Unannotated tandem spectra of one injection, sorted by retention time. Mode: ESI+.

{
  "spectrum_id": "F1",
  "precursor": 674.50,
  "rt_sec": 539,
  "peakList": [[120.0796,82.42],[177.0872,32.89],[253.1169,71.04],[382.1696,20.43],[497.1974,27.83],[610.7466,46.26],[611.2473,51.17],[654.2626,30.71],[654.7635,30.57],[655.2652,18.57],[663.2698,100.00],[663.7694,83.11],[664.2681,45.31],[664.7771,18.73]]
}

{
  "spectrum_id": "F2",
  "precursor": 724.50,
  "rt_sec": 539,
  "peakList": [[177.0874,44.07],[324.1551,18.44],[654.2666,18.95],[698.7877,72.71],[699.2871,57.67],[699.7930,27.05],[701.3942,16.21],[709.7770,23.99],[710.2811,18.60],[713.3320,16.53],[717.3658,100.00],[717.7614,31.79],[718.3720,31.30],[719.3735,24.13]]
}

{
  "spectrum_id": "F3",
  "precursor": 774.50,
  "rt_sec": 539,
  "peakList": [[434.2039,2.59],[757.3597,18.21],[758.3667,7.03],[759.2267,2.06],[759.3540,4.70],[761.3920,100.00],[762.3943,36.65],[763.4005,21.01],[764.4087,7.70],[765.4602,2.80],[765.9729,2.13],[769.7242,2.78],[769.9657,2.92],[770.2265,2.87]]
}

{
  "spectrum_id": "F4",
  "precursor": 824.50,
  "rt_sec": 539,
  "peakList": [[797.9865,4.50],[801.3889,100.00],[802.3903,45.51],[803.3899,24.94],[804.4023,7.42],[805.4100,8.24],[806.4471,4.68],[807.4555,27.47],[808.4579,12.56],[808.8260,5.50],[809.4689,4.53],[820.2267,4.64],[821.2791,4.39],[821.5011,6.28]]
}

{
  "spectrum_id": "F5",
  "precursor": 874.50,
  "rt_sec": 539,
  "peakList": [[675.2280,11.19],[692.2458,18.44],[850.5208,12.21],[852.2597,12.23],[853.2806,15.87],[853.5266,17.31],[853.7770,18.35],[857.3344,100.00],[858.3325,50.73],[859.3140,12.67],[863.5307,15.22],[868.4759,15.62],[869.4962,14.18],[872.5325,13.66]]
}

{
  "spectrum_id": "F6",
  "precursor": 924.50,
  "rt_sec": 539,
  "peakList": [[901.3017,52.00],[901.5580,50.00],[904.4701,100.00],[905.4456,50.24],[905.5228,55.47],[909.3123,66.41],[909.5627,80.62],[910.2338,74.07],[910.5595,56.54],[912.5465,96.00],[913.5157,51.27],[914.9021,59.08],[915.5695,56.74],[919.5599,59.18]]
}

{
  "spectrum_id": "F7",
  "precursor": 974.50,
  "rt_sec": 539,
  "peakList": [[951.4740,15.78],[952.2681,12.29],[952.5659,11.00],[952.9079,12.27],[956.5776,14.51],[957.2490,10.82],[958.5553,11.02],[960.2596,15.87],[960.5880,10.77],[964.4520,33.30],[965.4608,20.67],[968.5186,11.05],[971.3751,100.00],[972.3719,81.49]]
}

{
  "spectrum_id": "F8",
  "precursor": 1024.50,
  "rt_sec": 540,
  "peakList": [[1001.5973,59.60],[1002.5934,61.48],[1003.2432,42.80],[1009.3198,84.97],[1010.3281,61.74],[1011.3121,52.92],[1011.5471,47.51],[1015.4547,44.97],[1018.6039,100.00],[1019.6233,50.37],[1021.6146,54.01],[1021.9080,49.60],[1022.2692,47.67],[1022.5956,42.38]]
}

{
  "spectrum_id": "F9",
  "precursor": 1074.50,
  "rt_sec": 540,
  "peakList": [[1053.0134,29.04],[1053.2729,32.23],[1053.5106,32.65],[1059.6268,28.55],[1062.6217,99.43],[1063.2736,43.90],[1063.5273,29.20],[1063.6381,36.83],[1063.7711,31.80],[1064.0061,28.75],[1067.5725,100.00],[1068.5824,36.90],[1071.4351,72.68],[1072.4198,61.77]]
}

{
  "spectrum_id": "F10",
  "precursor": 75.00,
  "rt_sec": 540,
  "peakList": [[51.0238,6.16],[53.0405,3.52],[54.0453,2.35],[55.0537,12.74],[57.0566,5.64],[59.0500,100.00],[60.0461,6.71],[60.0797,5.83],[61.0391,20.20],[69.0431,13.89],[70.0626,2.26],[72.0440,4.11],[72.0807,5.48],[73.0849,2.74]]
}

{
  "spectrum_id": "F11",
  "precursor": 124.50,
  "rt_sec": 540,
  "peakList": [[58.0658,63.48],[59.0502,10.42],[59.0731,22.57],[65.0392,6.67],[70.0654,12.67],[73.0657,11.51],[77.0390,7.26],[79.0559,5.78],[81.0691,7.64],[91.0556,7.89],[106.0662,5.79],[118.0870,100.00],[119.0922,11.79],[121.0307,9.33]]
}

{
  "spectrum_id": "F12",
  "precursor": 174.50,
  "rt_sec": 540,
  "peakList": [[70.0644,17.71],[77.0383,16.27],[91.0525,21.95],[118.0762,18.52],[120.0815,15.88],[130.0712,28.30],[134.0611,36.55],[135.0444,18.70],[146.0638,15.94],[149.0210,39.06],[162.0545,100.00],[162.1114,34.25],[163.0451,33.45],[170.0940,17.22]]
}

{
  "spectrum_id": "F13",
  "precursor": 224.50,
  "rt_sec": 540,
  "peakList": [[118.0633,70.17],[130.0639,100.00],[146.0578,55.08],[149.0223,60.60],[160.0740,51.71],[165.0548,30.37],[170.0578,41.14],[179.0702,51.56],[188.0690,74.02],[193.0836,78.66],[205.1578,49.15],[206.0793,79.00],[219.0568,46.83],[220.1811,31.76]]
}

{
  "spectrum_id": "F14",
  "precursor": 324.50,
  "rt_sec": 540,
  "peakList": [[133.0885,5.00],[211.1071,4.42],[231.0579,35.57],[232.0629,5.77],[241.0980,5.34],[256.0970,5.24],[284.0972,4.91],[301.1313,13.23],[303.1264,7.93],[313.1339,5.57],[314.1311,100.00],[315.1356,24.79],[316.1374,5.04],[317.1179,6.38]]
}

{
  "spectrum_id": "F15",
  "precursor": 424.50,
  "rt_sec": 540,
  "peakList": [[89.0601,32.13],[133.0869,43.95],[314.1335,100.00],[315.1354,26.49],[332.1432,89.31],[333.1473,22.38],[384.0824,26.90],[404.2339,49.58],[404.7359,25.59],[406.0606,40.28],[409.1870,22.84],[412.7482,37.96],[413.2429,24.78],[421.2598,20.76]]
}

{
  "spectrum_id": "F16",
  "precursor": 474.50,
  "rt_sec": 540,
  "peakList": [[133.0856,42.68],[147.0635,33.67],[341.0157,71.63],[422.0340,88.92],[429.0886,55.71],[443.2874,100.00],[445.1203,85.16],[446.1234,40.33],[452.1665,30.76],[457.2734,32.50],[458.2753,36.65],[465.2639,91.89],[466.0257,65.09],[466.2697,36.47]]
}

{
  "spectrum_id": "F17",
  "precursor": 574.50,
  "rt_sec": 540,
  "peakList": [[89.0587,46.22],[133.0838,81.79],[177.1104,39.50],[396.0407,43.53],[545.3134,72.36],[545.8193,36.82],[553.8291,100.00],[554.3305,48.32],[555.0537,38.55],[562.3432,98.44],[564.2916,41.92],[564.3522,56.35],[567.3264,40.09],[569.2720,57.23]]
}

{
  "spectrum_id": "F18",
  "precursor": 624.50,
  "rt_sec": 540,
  "peakList": [[355.0718,47.58],[605.3668,21.70],[606.3491,30.66],[608.3826,43.16],[609.2894,31.93],[610.1840,100.00],[611.1757,57.81],[611.3171,20.28],[612.1878,40.94],[613.1880,22.67],[613.3436,22.64],[615.4607,26.25],[617.2353,43.77],[617.4767,25.07]]
}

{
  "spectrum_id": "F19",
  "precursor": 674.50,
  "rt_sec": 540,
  "peakList": [[120.0795,72.61],[177.0859,100.00],[253.1177,46.51],[324.1543,43.82],[382.1728,24.80],[497.1974,39.04],[610.7479,30.91],[611.2437,60.99],[654.2643,52.25],[654.7628,38.35],[655.2636,22.30],[663.2683,51.86],[663.7678,53.71],[664.2676,28.12]]
}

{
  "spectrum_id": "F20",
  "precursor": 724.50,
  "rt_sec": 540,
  "peakList": [[120.0806,29.44],[177.0869,81.79],[324.1560,39.11],[654.2643,28.93],[698.7859,100.00],[699.2881,82.71],[699.7897,51.95],[709.7752,50.00],[710.2784,44.07],[717.3690,64.36],[717.7653,57.13],[718.2664,46.48],[718.7676,29.86],[720.7695,33.84]]
}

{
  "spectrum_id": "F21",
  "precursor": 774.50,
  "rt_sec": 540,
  "peakList": [[434.2081,4.07],[755.7353,4.95],[757.3660,19.79],[758.3732,7.54],[758.7271,5.11],[759.2274,4.23],[759.3629,6.53],[761.3969,100.00],[762.4036,40.99],[763.4121,29.66],[764.4095,9.50],[767.2197,4.50],[769.7312,4.69],[770.4758,3.86]]
}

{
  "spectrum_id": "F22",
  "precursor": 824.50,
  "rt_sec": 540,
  "peakList": [[698.7871,4.93],[798.4972,4.35],[801.3923,100.00],[802.3897,41.11],[803.3884,23.21],[804.3953,6.05],[805.4171,36.65],[806.4218,21.15],[807.4590,28.61],[808.4606,10.19],[808.8251,4.72],[809.4929,5.81],[813.4878,4.47],[821.7621,4.39]]
}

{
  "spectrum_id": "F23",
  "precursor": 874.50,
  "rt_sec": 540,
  "peakList": [[692.2516,12.40],[852.5168,15.00],[853.2905,13.10],[853.5311,21.28],[854.2747,13.75],[855.1637,12.24],[855.5243,12.27],[857.3381,100.00],[858.3376,56.84],[859.3397,25.68],[860.3762,15.49],[863.5254,14.27],[868.4660,23.61],[872.5312,12.21]]
}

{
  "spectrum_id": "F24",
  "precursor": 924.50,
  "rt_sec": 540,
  "peakList": [[902.3876,51.71],[902.5540,48.97],[903.5526,46.17],[904.4637,100.00],[905.4768,58.50],[906.0592,49.88],[907.5450,62.40],[909.3192,43.36],[909.8739,62.21],[912.5453,91.02],[915.2288,87.01],[915.5596,69.24],[915.9012,49.17],[917.5345,48.36]]
}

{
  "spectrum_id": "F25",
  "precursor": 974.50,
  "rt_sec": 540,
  "peakList": [[946.9152,13.88],[951.4772,11.07],[951.9196,14.18],[952.2632,12.19],[952.5894,14.22],[955.9178,12.24],[957.2537,12.48],[957.5888,15.41],[958.5442,11.66],[963.0909,13.15],[964.4453,30.98],[965.4557,23.18],[971.3761,100.00],[972.3713,80.86]]
}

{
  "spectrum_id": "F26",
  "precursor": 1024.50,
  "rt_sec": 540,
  "peakList": [[994.6006,37.57],[1001.5585,70.20],[1002.5693,41.93],[1006.6086,36.98],[1009.3376,76.07],[1010.3187,51.26],[1015.4135,35.27],[1016.4130,62.26],[1017.2811,41.22],[1017.9500,40.16],[1018.5988,100.00],[1019.5869,91.47],[1020.6185,46.35],[1021.2846,35.22]]
}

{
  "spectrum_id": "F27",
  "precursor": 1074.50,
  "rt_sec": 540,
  "peakList": [[740.2785,26.30],[926.3501,40.86],[927.3469,29.79],[1053.2660,26.37],[1053.5118,28.47],[1062.6313,93.64],[1063.5303,29.61],[1063.6285,38.29],[1064.2749,28.25],[1067.5825,100.00],[1068.5903,52.02],[1069.5417,30.74],[1071.4327,45.77],[1072.4438,26.28]]
}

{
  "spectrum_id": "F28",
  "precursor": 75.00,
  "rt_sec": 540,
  "peakList": [[50.0132,2.81],[53.0030,9.12],[53.0384,3.65],[54.0079,2.19],[55.0534,2.21],[56.0499,3.37],[58.0655,4.28],[59.0491,100.00],[60.0448,14.73],[61.0362,26.22],[69.0427,26.00],[70.0615,7.94],[71.0624,3.35],[73.0607,2.55]]
}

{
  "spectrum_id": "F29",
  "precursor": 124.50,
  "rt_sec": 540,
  "peakList": [[58.0649,74.22],[59.0493,18.02],[59.0731,27.78],[65.0385,10.89],[70.0650,12.72],[72.0805,12.22],[73.0647,15.43],[81.0680,8.73],[93.0578,7.42],[117.0752,8.78],[118.0868,100.00],[119.0901,8.59],[121.0294,7.08],[122.0982,10.51]]
}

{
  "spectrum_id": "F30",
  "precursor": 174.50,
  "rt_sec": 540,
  "peakList": [[70.0653,11.79],[91.0532,14.12],[115.0518,14.21],[117.0631,17.72],[120.0817,11.65],[130.0636,18.40],[133.0687,11.29],[134.0601,24.67],[135.0446,18.07],[136.0712,13.32],[149.0247,32.18],[162.0562,100.00],[162.1124,42.31],[163.0412,26.81]]
}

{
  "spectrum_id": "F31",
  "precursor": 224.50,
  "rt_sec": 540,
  "peakList": [[118.0649,69.82],[130.0649,100.00],[146.0583,43.51],[149.0224,40.43],[159.0645,22.29],[160.0734,42.50],[165.0539,21.55],[170.0603,32.06],[179.0696,29.08],[188.0676,57.71],[193.0862,32.06],[205.1581,32.57],[206.0811,78.52],[219.0570,25.78]]
}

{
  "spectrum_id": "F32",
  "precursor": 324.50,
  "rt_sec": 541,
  "peakList": [[164.0717,5.37],[180.1035,5.74],[231.0562,25.46],[241.0974,5.99],[283.1092,8.71],[288.1374,5.15],[301.1283,19.25],[302.1052,10.72],[303.1192,6.15],[313.1441,5.51],[314.1317,100.00],[315.1315,29.22],[317.1211,7.03],[319.1301,5.27]]
}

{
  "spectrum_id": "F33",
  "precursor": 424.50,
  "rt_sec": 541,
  "peakList": [[89.0581,29.13],[133.0842,48.10],[228.0584,28.86],[314.1282,71.39],[315.1336,26.64],[332.1391,100.00],[384.0807,74.12],[392.7510,28.54],[404.2325,60.25],[406.0597,64.06],[412.0931,30.37],[412.7449,56.74],[413.2494,41.28],[421.2588,31.81]]
}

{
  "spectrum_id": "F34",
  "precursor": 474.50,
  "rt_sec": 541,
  "peakList": [[147.0645,31.54],[281.0501,31.05],[341.0154,69.78],[422.0357,99.95],[429.0843,48.17],[443.2837,100.00],[445.1215,81.93],[446.1257,33.76],[447.1134,28.49],[453.2183,27.32],[457.2680,36.45],[459.2859,30.64],[465.2677,85.84],[466.0284,87.89]]
}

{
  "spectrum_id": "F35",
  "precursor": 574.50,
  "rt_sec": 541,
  "peakList": [[89.0603,88.28],[133.0870,85.69],[177.1139,37.55],[195.1242,30.20],[396.0415,40.62],[545.3151,91.65],[545.8235,35.82],[546.3355,30.76],[553.8338,100.00],[554.3312,74.76],[562.3384,73.73],[564.3567,46.51],[567.3190,64.94],[569.2833,30.81]]
}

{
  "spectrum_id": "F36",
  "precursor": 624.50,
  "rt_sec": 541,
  "peakList": [[281.0538,22.91],[355.0708,59.81],[356.0741,29.15],[601.2179,29.13],[604.3709,32.23],[606.3627,37.52],[608.3865,39.53],[610.1831,100.00],[611.1882,81.79],[611.2873,25.59],[612.1873,47.95],[613.4250,35.33],[614.3820,27.49],[617.2418,35.40]]
}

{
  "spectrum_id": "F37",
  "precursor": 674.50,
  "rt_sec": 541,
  "peakList": [[120.0794,52.00],[177.0858,100.00],[178.0900,20.03],[253.1174,26.22],[324.1540,47.34],[382.1725,23.47],[497.1995,32.89],[610.7459,18.96],[611.2454,44.12],[654.2650,45.12],[654.7626,39.62],[655.2665,19.69],[663.2678,32.62],[663.7705,27.37]]
}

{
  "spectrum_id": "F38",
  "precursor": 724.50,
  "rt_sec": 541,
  "peakList": [[120.0794,34.47],[177.0854,96.48],[324.1541,49.78],[654.2631,34.69],[698.7850,78.37],[699.2855,100.00],[699.7910,58.20],[709.7753,47.66],[710.2786,41.16],[717.7627,69.73],[718.2643,51.07],[718.7653,29.91],[720.7678,37.48],[721.2681,29.79]]
}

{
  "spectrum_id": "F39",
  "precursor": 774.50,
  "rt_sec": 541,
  "peakList": [[755.7289,11.24],[756.2220,6.35],[757.3632,21.52],[758.3606,6.73],[759.2291,7.31],[759.3539,5.11],[761.3968,100.00],[762.3990,38.13],[763.4049,25.73],[764.4166,10.94],[766.7179,5.88],[767.4729,6.26],[769.7270,5.28],[770.2234,6.43]]
}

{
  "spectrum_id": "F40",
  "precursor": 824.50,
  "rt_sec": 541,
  "peakList": [[698.7910,3.25],[801.3880,73.10],[802.3915,29.42],[803.3896,15.05],[804.4025,6.12],[805.4218,100.00],[806.4270,47.34],[807.4428,29.76],[808.4364,13.99],[809.4566,5.86],[810.4855,3.51],[821.2709,5.15],[821.5034,3.93],[824.4880,55.66]]
}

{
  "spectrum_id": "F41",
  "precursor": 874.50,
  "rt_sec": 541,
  "peakList": [[692.2517,13.56],[853.0317,12.73],[853.2722,18.07],[853.5182,33.84],[853.7778,14.28],[856.5070,14.31],[857.3317,100.00],[858.3316,63.33],[859.3477,36.40],[860.7445,12.54],[868.5227,16.77],[869.3167,22.81],[869.5231,12.88],[870.3464,13.34]]
}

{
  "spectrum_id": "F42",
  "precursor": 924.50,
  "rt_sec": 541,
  "peakList": [[698.7929,67.04],[901.0569,53.52],[901.3987,63.43],[902.3804,63.43],[904.4719,66.85],[905.4260,70.12],[905.5488,53.71],[909.3260,56.05],[909.5515,98.83],[910.2418,59.33],[912.5511,100.00],[913.5449,90.19],[917.2651,61.72],[920.5596,57.42]]
}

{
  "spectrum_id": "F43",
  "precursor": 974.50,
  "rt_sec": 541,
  "peakList": [[728.7460,15.44],[947.5914,15.21],[951.5144,21.95],[951.9219,17.30],[952.5850,14.94],[953.5319,13.60],[956.5461,13.98],[958.5674,15.67],[959.0670,17.35],[961.4120,15.69],[964.4407,35.16],[965.4610,19.41],[971.3748,95.46],[972.3685,100.00]]
}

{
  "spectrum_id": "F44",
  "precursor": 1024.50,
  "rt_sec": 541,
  "peakList": [[1001.6032,34.57],[1002.3937,35.57],[1011.3480,41.58],[1011.6270,39.67],[1012.3203,40.45],[1015.4094,51.71],[1015.4932,35.72],[1016.4127,58.64],[1017.2701,43.77],[1018.6017,100.00],[1018.8858,35.64],[1019.6268,82.47],[1021.3029,38.87],[1021.6122,34.84]]
}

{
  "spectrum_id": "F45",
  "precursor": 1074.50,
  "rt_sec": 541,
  "peakList": [[926.3564,38.65],[1045.4207,33.78],[1053.2861,32.08],[1053.5253,42.77],[1056.3981,38.14],[1062.6218,100.00],[1063.3009,36.49],[1063.6257,58.51],[1064.0309,30.91],[1064.6315,28.58],[1067.5695,69.86],[1068.5865,49.05],[1071.4321,54.22],[1072.4287,31.03]]
}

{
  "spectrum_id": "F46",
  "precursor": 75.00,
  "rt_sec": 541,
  "peakList": [[51.0242,7.76],[53.0012,12.90],[53.0394,2.90],[55.0538,2.54],[57.0575,5.18],[58.0300,2.67],[58.0651,5.69],[59.0488,100.00],[60.0486,16.56],[60.0811,7.50],[61.0370,21.41],[67.0537,2.81],[69.0439,16.17],[72.0789,1.95]]
}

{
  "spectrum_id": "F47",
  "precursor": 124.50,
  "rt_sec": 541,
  "peakList": [[58.0646,46.07],[59.0486,16.97],[59.0726,18.90],[65.0380,13.65],[70.0646,11.05],[72.0790,8.51],[73.0640,5.72],[77.0372,5.69],[83.0561,5.91],[114.0639,6.49],[118.0842,100.00],[119.0874,8.49],[121.0280,6.71],[122.0960,6.71]]
}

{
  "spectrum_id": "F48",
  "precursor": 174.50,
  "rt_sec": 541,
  "peakList": [[70.0645,11.85],[79.0519,14.44],[91.0534,19.96],[120.0812,12.27],[130.0636,21.88],[133.0630,11.54],[134.0590,27.71],[135.0441,15.80],[149.0224,40.89],[157.0871,15.81],[162.0540,100.00],[162.1120,34.91],[163.0481,33.20],[170.0943,16.15]]
}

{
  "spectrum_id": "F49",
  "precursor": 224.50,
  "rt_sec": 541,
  "peakList": [[118.0649,93.12],[130.0643,100.00],[132.0803,26.37],[146.0598,59.38],[149.0238,57.91],[159.0900,27.49],[160.0760,55.57],[170.0601,43.26],[179.0688,30.81],[188.0711,83.54],[193.0854,37.26],[205.1586,38.89],[206.0811,89.94],[219.0589,40.16]]
}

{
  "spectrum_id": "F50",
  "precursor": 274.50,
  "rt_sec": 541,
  "peakList": [[57.0703,3.21],[121.0293,2.72],[149.0246,100.00],[150.0277,11.59],[159.0988,2.66],[193.0889,2.82],[205.0893,10.45],[239.0935,6.48],[251.1873,4.13],[253.1359,3.09],[260.1889,2.49],[268.1449,3.11],[269.0934,4.20],[270.2811,3.91]]
}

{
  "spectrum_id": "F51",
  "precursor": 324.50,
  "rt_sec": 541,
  "peakList": [[199.1703,8.37],[231.0585,27.66],[241.0998,8.60],[287.1333,5.18],[291.1757,5.77],[301.1289,16.17],[302.1163,6.38],[304.2205,5.35],[309.1754,10.05],[314.1314,100.00],[315.1325,36.35],[316.1339,7.79],[317.1159,6.58],[318.1224,5.30]]
}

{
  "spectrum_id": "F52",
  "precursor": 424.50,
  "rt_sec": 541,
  "peakList": [[89.0591,47.46],[133.0851,89.21],[177.1098,43.41],[221.1329,28.34],[303.1687,41.75],[314.1287,100.00],[332.1388,94.24],[384.0801,49.54],[384.2336,41.58],[392.7515,41.97],[403.1907,32.32],[404.2355,37.28],[406.0614,57.03],[412.7520,31.13]]
}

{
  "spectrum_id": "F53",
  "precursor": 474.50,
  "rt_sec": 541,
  "peakList": [[133.0864,40.97],[147.0650,36.40],[221.0862,39.55],[341.0189,88.87],[369.1202,38.45],[422.0327,91.50],[429.0877,73.34],[443.2819,68.41],[445.1195,83.84],[446.1174,49.68],[453.2096,33.98],[457.2574,40.41],[465.2646,100.00],[466.0219,69.34]]
}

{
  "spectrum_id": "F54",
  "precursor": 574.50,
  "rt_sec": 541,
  "peakList": [[89.0605,32.50],[133.0862,54.20],[177.1104,25.73],[396.0437,44.41],[542.2770,25.78],[545.3183,89.45],[545.8176,39.23],[553.8270,100.00],[554.3360,51.90],[555.0533,30.71],[562.3439,98.19],[562.8478,48.54],[564.2977,31.84],[569.3019,43.14]]
}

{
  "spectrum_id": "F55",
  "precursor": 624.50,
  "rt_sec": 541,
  "peakList": [[355.0705,57.32],[587.3356,16.19],[591.3522,19.85],[604.3607,22.89],[606.3732,22.28],[608.3865,34.13],[609.3180,18.71],[610.1846,100.00],[611.1821,57.67],[612.1855,35.35],[613.4240,23.05],[614.3706,15.89],[616.4280,15.88],[617.2304,18.82]]
}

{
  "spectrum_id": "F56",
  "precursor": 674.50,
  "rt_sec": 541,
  "peakList": [[120.0814,51.95],[177.0885,100.00],[235.1100,19.35],[253.1208,20.32],[324.1561,44.41],[382.1739,22.79],[497.2025,33.76],[610.7463,19.62],[611.2468,46.26],[654.2650,44.51],[654.7669,36.96],[655.2687,18.41],[663.2709,27.54],[663.7716,29.52]]
}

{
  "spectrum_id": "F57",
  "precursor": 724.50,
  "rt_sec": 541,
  "peakList": [[120.0819,31.13],[177.0883,100.00],[324.1579,52.10],[654.2676,37.62],[698.7895,71.78],[699.2911,68.46],[699.7930,46.48],[709.7827,36.72],[710.2825,39.28],[717.7688,40.23],[718.2703,46.95],[718.7720,29.10],[720.7723,36.94],[721.2750,27.56]]
}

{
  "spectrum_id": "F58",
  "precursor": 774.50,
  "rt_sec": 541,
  "peakList": [[755.7251,10.69],[756.2268,8.57],[757.3602,18.66],[758.3607,8.89],[758.7286,6.29],[759.2287,7.74],[759.3670,5.58],[761.3978,100.00],[762.3998,41.09],[763.4089,25.27],[764.4131,8.95],[766.7162,6.51],[767.4674,12.30],[768.4720,6.74]]
}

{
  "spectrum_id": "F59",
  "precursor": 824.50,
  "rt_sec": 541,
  "peakList": [[797.7324,2.26],[801.3913,38.62],[802.3984,13.55],[803.3881,6.94],[804.3971,1.91],[805.4225,100.00],[806.4245,35.08],[807.4324,22.90],[808.4415,7.27],[808.8433,2.11],[809.4480,2.26],[810.4202,2.31],[821.5072,1.78],[824.4885,22.55]]
}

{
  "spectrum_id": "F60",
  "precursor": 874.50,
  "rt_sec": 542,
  "peakList": [[692.2562,12.60],[852.5309,11.38],[853.2877,16.10],[853.5371,18.68],[853.7834,10.76],[854.2628,11.84],[857.3418,100.00],[858.3409,52.59],[859.3619,22.66],[868.5217,13.45],[868.7710,10.63],[869.3331,15.83],[869.5148,13.89],[874.4929,11.09]]
}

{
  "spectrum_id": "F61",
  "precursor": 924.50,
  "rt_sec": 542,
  "peakList": [[698.7864,100.00],[699.2789,74.90],[699.7930,29.71],[740.2762,41.65],[905.5200,30.71],[909.0627,30.15],[909.3110,32.45],[909.5496,31.30],[910.5642,39.87],[912.5372,66.65],[913.5422,29.61],[914.5464,35.42],[915.2369,30.86],[915.5631,26.83]]
}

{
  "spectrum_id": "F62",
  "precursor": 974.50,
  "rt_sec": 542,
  "peakList": [[951.9178,16.44],[952.2584,24.24],[952.5875,22.22],[952.9187,20.23],[954.3538,17.25],[955.3665,24.22],[958.5480,17.33],[960.5933,16.88],[961.2590,28.42],[964.4541,28.96],[965.4979,24.43],[969.2446,20.70],[971.3826,95.85],[972.3669,100.00]]
}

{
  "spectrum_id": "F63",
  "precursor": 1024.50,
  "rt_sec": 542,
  "peakList": [[989.9523,34.52],[1001.5349,36.55],[1006.2814,44.53],[1009.3175,41.16],[1010.3274,43.80],[1011.3048,64.01],[1015.0046,45.48],[1015.3954,96.68],[1016.3849,45.70],[1016.5925,31.62],[1017.6202,35.96],[1018.6013,100.00],[1019.6028,58.15],[1020.6242,30.79]]
}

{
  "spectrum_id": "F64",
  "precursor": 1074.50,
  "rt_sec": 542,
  "peakList": [[740.2774,45.57],[869.3352,38.56],[926.3525,69.76],[927.3641,35.43],[1045.4207,37.99],[1053.2830,38.21],[1062.6293,100.00],[1063.2739,37.49],[1063.5342,36.96],[1063.6348,44.93],[1067.5822,52.25],[1068.6038,43.18],[1071.4327,51.87],[1072.4373,62.39]]
}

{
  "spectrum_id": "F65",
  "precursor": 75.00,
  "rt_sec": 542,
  "peakList": [[53.0026,13.96],[53.0381,4.19],[55.0548,5.70],[56.0488,3.23],[57.0571,6.85],[58.0290,3.62],[59.0502,100.00],[60.0503,6.63],[60.0805,5.94],[61.0379,10.47],[68.0516,3.56],[69.0447,17.16],[70.0646,2.39],[72.0813,2.44]]
}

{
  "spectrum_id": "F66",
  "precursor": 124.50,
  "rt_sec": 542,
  "peakList": [[58.0638,55.42],[59.0491,22.44],[59.0720,19.37],[65.0378,13.73],[70.0643,16.25],[73.0644,16.74],[81.0706,8.67],[85.0608,8.07],[91.0538,11.79],[109.0145,8.85],[116.0627,8.53],[118.0845,100.00],[119.0865,10.77],[122.0955,8.11]]
}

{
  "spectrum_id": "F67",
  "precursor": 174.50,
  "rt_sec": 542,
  "peakList": [[79.0541,17.57],[91.0539,25.93],[120.0785,17.40],[130.0643,25.49],[134.0605,21.79],[135.0431,38.40],[146.0611,18.32],[149.0221,37.60],[158.0968,17.05],[159.0790,20.04],[162.0548,100.00],[162.1142,34.57],[163.0408,23.58],[170.0986,23.61]]
}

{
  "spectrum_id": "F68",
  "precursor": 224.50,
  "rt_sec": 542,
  "peakList": [[117.0604,29.98],[118.0635,87.11],[130.0644,100.00],[146.0594,52.49],[149.0222,44.41],[159.0789,41.38],[160.0759,59.38],[170.0580,44.21],[179.0711,33.18],[188.0710,75.24],[193.0868,29.71],[205.1585,44.60],[206.0811,74.17],[219.0572,38.16]]
}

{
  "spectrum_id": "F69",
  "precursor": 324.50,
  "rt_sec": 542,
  "peakList": [[199.1710,7.43],[210.0691,6.99],[231.0561,42.90],[241.0969,14.81],[283.1108,7.84],[287.1376,6.87],[289.1304,8.59],[301.1281,20.07],[304.1473,10.20],[311.1178,8.20],[313.1232,6.84],[314.1283,100.00],[315.1330,36.74],[317.1335,14.81]]
}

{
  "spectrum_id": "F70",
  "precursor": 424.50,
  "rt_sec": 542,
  "peakList": [[89.0607,72.90],[133.0860,100.00],[177.1112,51.32],[185.1164,81.84],[314.1300,86.33],[332.1396,69.19],[384.0760,38.28],[384.2379,62.79],[384.7379,39.16],[392.7487,54.35],[393.2492,35.99],[404.2301,35.94],[412.1007,36.77],[412.7498,38.26]]
}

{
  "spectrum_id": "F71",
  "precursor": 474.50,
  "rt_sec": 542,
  "peakList": [[133.0859,37.30],[147.0680,40.04],[207.0355,36.33],[341.0226,89.26],[422.0343,82.91],[429.0941,55.37],[443.2895,67.43],[445.1227,100.00],[446.1242,40.58],[447.1229,45.51],[453.2115,52.05],[457.2657,45.90],[465.2728,75.98],[466.0306,91.02]]
}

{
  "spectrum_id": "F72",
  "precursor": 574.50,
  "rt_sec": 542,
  "peakList": [[89.0584,32.35],[133.0847,42.65],[177.1122,27.81],[396.0436,44.90],[545.3156,76.61],[545.8201,25.20],[553.2403,26.81],[553.8279,100.00],[554.3324,80.08],[555.0563,30.86],[562.3428,88.33],[562.8434,43.21],[563.3511,29.69],[565.2736,29.10]]
}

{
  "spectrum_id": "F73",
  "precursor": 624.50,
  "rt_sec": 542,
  "peakList": [[133.0846,29.61],[355.0673,64.94],[601.2671,29.37],[606.3541,48.14],[608.3851,39.36],[609.3058,28.56],[610.1788,100.00],[611.1882,81.79],[612.1838,55.96],[613.4271,34.08],[614.1863,26.20],[615.4626,31.67],[616.2584,26.22],[619.2552,24.71]]
}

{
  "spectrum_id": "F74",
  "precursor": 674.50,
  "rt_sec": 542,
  "peakList": [[120.0813,56.20],[177.0878,100.00],[235.1107,26.20],[240.1369,16.92],[253.1206,21.46],[324.1561,41.16],[382.1761,28.05],[497.2022,47.90],[594.2243,16.98],[611.2480,45.90],[612.2421,16.69],[654.2622,35.38],[654.7640,26.49],[655.2661,16.88]]
}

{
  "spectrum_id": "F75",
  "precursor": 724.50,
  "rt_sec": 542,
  "peakList": [[120.0819,32.37],[177.0888,100.00],[324.1585,54.15],[497.2035,30.20],[654.2686,36.45],[654.7679,32.71],[698.7905,74.80],[699.2939,80.03],[699.7972,60.50],[709.7842,47.19],[710.2848,35.82],[717.7692,57.76],[718.2723,52.88],[720.7754,39.26]]
}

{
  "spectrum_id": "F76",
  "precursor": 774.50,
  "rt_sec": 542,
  "peakList": [[133.0866,5.92],[755.7233,11.67],[756.2234,8.12],[757.3596,18.86],[758.3722,6.05],[758.7352,6.46],[759.2335,7.31],[761.3986,100.00],[762.4026,34.11],[763.4084,25.59],[764.4097,8.58],[767.4671,19.19],[768.4728,7.66],[769.7198,6.01]]
}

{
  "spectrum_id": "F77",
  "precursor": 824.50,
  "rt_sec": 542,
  "peakList": [[698.7883,2.59],[699.2900,2.43],[801.3860,28.17],[802.3906,12.17],[803.3755,5.00],[804.3888,2.04],[805.4188,100.00],[806.4245,37.33],[807.4312,23.55],[808.4272,8.89],[809.4645,2.49],[815.3540,1.86],[821.2505,2.06],[821.7585,1.71]]
}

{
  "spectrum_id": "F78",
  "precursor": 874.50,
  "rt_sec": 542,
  "peakList": [[692.2554,13.50],[852.2971,13.21],[852.7845,16.05],[853.2848,21.70],[853.5284,29.27],[853.7685,13.88],[857.3299,100.00],[858.3331,59.33],[859.3121,28.17],[863.5186,13.54],[868.5192,20.73],[869.3288,18.71],[869.5064,13.78],[870.5305,16.26]]
}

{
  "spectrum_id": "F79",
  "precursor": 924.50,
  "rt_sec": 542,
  "peakList": [[698.7943,100.00],[699.2904,78.61],[699.7979,33.74],[707.3055,28.20],[903.5480,33.18],[904.4974,33.86],[908.3107,29.27],[908.8131,31.96],[909.2908,33.28],[909.5623,44.82],[912.5480,44.26],[914.5659,42.87],[915.5704,39.89],[917.2192,28.88]]
}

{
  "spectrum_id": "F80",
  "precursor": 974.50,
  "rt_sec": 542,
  "peakList": [[951.5520,21.96],[952.4774,16.70],[952.5842,21.59],[952.9243,24.84],[955.2357,15.62],[956.2840,16.74],[964.4467,31.42],[965.4724,41.16],[966.4824,19.49],[969.5922,16.88],[970.5648,16.08],[971.3771,94.82],[971.6052,15.87],[972.3699,100.00]]
}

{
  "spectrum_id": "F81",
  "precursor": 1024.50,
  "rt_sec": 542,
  "peakList": [[995.2035,47.09],[1001.5931,38.72],[1007.6019,36.65],[1009.3484,59.67],[1009.5212,53.91],[1010.3287,34.86],[1013.6016,44.82],[1015.3871,68.99],[1016.3872,38.94],[1017.3997,40.92],[1018.5919,100.00],[1019.6082,54.00],[1020.6252,73.10],[1021.3060,33.98]]
}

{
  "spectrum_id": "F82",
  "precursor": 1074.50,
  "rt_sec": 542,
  "peakList": [[869.3284,30.80],[926.3521,59.58],[1052.9967,35.64],[1053.2727,35.67],[1053.5065,67.12],[1056.3944,53.34],[1062.6229,76.73],[1063.2843,34.46],[1063.6283,49.61],[1064.0244,36.23],[1067.5691,100.00],[1068.5958,31.84],[1071.4255,56.97],[1072.4285,33.28]]
}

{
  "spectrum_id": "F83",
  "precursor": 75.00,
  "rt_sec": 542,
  "peakList": [[53.0010,6.95],[55.0518,6.57],[56.0501,7.15],[59.0492,100.00],[60.0516,9.14],[60.0783,5.94],[61.0293,8.96],[61.0403,21.41],[65.0382,7.21],[68.0465,5.22],[68.8398,8.00],[69.0442,26.81],[70.0648,6.98],[72.0814,12.46]]
}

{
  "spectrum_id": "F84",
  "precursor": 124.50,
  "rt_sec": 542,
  "peakList": [[56.0486,6.62],[58.0647,67.63],[59.0492,15.42],[59.0724,27.39],[65.0370,16.66],[70.0640,18.08],[73.0644,14.47],[77.0393,10.39],[84.9582,6.68],[108.0789,6.15],[118.0855,100.00],[120.0810,6.44],[121.0292,9.48],[122.0966,6.81]]
}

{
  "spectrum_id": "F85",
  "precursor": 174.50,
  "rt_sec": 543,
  "peakList": [[65.0402,20.51],[67.0550,17.94],[77.0403,28.74],[79.0546,17.87],[91.0558,33.33],[105.0726,17.82],[118.0679,21.30],[130.0672,18.19],[134.0616,20.06],[135.0453,33.96],[149.0253,41.26],[162.0563,100.00],[162.1157,34.55],[163.0494,38.48]]
}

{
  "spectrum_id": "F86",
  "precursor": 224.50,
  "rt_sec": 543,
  "peakList": [[118.0657,70.80],[130.0670,100.00],[132.0829,36.50],[141.0089,35.96],[144.0836,36.50],[146.0625,49.68],[149.0262,91.46],[160.0780,46.39],[170.0610,41.82],[188.0735,75.10],[201.0498,41.41],[205.1604,61.77],[206.0843,59.72],[219.0586,52.25]]
}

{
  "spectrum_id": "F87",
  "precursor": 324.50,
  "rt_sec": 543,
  "peakList": [[85.0263,8.94],[180.0991,8.33],[215.1169,7.75],[231.0557,38.67],[255.1136,7.33],[269.1276,8.68],[283.1106,7.74],[289.1459,7.42],[291.1643,6.27],[301.1306,9.97],[309.1179,6.46],[314.1279,100.00],[315.1331,29.22],[321.1276,7.40]]
}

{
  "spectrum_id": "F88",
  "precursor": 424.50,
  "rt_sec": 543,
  "peakList": [[89.0612,63.62],[133.0868,100.00],[177.1134,52.49],[221.1377,29.96],[314.1329,72.07],[332.1436,71.68],[384.0830,39.79],[384.2388,68.90],[392.7519,63.96],[393.2534,34.96],[404.2372,39.67],[406.0684,42.60],[412.7479,31.84],[413.2535,30.35]]
}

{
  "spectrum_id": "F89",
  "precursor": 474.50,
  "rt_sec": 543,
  "peakList": [[221.0881,31.40],[295.1016,38.87],[341.0192,85.60],[369.1274,37.74],[422.0371,80.62],[429.0894,81.01],[430.0879,44.19],[443.2894,93.80],[445.1236,82.08],[453.2233,38.92],[464.1723,31.74],[465.2704,71.29],[466.0273,100.00],[466.2740,32.86]]
}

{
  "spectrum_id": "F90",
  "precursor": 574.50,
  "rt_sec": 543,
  "peakList": [[89.0590,36.45],[133.0857,68.80],[177.1121,37.82],[396.0408,29.17],[545.3176,68.90],[545.8138,55.42],[553.8318,100.00],[554.3294,68.36],[555.0534,26.20],[562.3436,83.94],[562.8411,46.39],[563.3484,29.59],[564.3530,27.49],[567.3304,32.50]]
}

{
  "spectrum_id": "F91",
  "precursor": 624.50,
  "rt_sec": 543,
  "peakList": [[133.0870,26.61],[355.0696,56.59],[597.8591,22.14],[606.3705,41.60],[608.3902,41.31],[610.1800,100.00],[611.1910,72.95],[612.1865,29.59],[613.1746,21.12],[614.1929,23.51],[614.3960,26.27],[615.4545,30.93],[617.2367,33.45],[618.2287,23.35]]
}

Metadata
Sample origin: Homo sapiens
Acquired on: TripleTOF 5600+
Study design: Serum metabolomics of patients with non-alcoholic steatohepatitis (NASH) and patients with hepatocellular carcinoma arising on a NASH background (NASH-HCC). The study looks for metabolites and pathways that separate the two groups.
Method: SWATH positive mode
Clinical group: NASH with hepatocellular carcinoma
Material: serum
Project: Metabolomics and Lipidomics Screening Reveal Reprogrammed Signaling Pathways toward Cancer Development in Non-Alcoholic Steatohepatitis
